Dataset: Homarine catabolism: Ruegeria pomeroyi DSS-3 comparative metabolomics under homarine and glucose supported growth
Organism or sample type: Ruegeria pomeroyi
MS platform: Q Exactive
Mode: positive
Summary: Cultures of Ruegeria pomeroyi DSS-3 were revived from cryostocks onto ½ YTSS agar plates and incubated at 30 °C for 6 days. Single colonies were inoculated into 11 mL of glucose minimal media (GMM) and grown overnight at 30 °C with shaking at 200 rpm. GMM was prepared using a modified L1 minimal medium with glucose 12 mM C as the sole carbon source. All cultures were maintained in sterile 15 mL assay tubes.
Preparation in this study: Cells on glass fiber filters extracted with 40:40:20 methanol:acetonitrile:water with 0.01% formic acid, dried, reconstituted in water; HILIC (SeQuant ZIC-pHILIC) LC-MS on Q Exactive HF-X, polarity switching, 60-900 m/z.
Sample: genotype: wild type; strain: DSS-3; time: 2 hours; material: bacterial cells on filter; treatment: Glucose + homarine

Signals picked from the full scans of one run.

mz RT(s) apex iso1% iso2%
160.0604 222 1.5e5 9 -
134.0601 223 4.6e4 - -
141.0658 224 1.2e5 - -
134.0965 224 2.4e4 - -
67.0298 224 1.9e4 - -
209.1021 225 4.7e4 - -
74.0607 226 1.3e5 - -
252.1091 227 5.5e4 - -
84.0643 228 1.2e5 - -
69.0454 228 2.8e4 - -
321.1654 228 2.6e4 - -
226.1284 230 2.1e4 - -
276.1077 231 1.3e5 - -
199.1693 231 2.4e4 - -
116.0709 233 8.9e4 - -
298.0894 234 2.0e4 - -
239.0890 234 1.8e4 - -
277.1111 235 1.9e4 - -
218.0726 237 2.0e4 - -
217.1193 239 8.1e4 - -
125.0711 239 8.0e4 - -
150.1025 239 4.4e4 - -
195.0879 239 4.1e4 - -
120.0558 239 2.2e4 - -
203.1057 239 1.8e4 - -
124.0870 240 1.9e5 - -
95.0608 240 1.6e5 - -
151.0976 240 1.6e5 - -
125.0822 240 1.5e5 - -
136.0870 240 1.5e5 - -
126.0663 240 1.4e5 - -
154.0974 240 1.3e5 - -
113.0712 240 1.1e5 - -
85.0766 240 1.1e5 - -
117.0661 240 1.1e5 - -
138.0662 240 1.0e5 - -
84.0562 240 1.0e5 - -
156.0767 240 1.0e5 - -
170.0924 240 9.8e4 - -
128.0819 240 9.3e4 - -
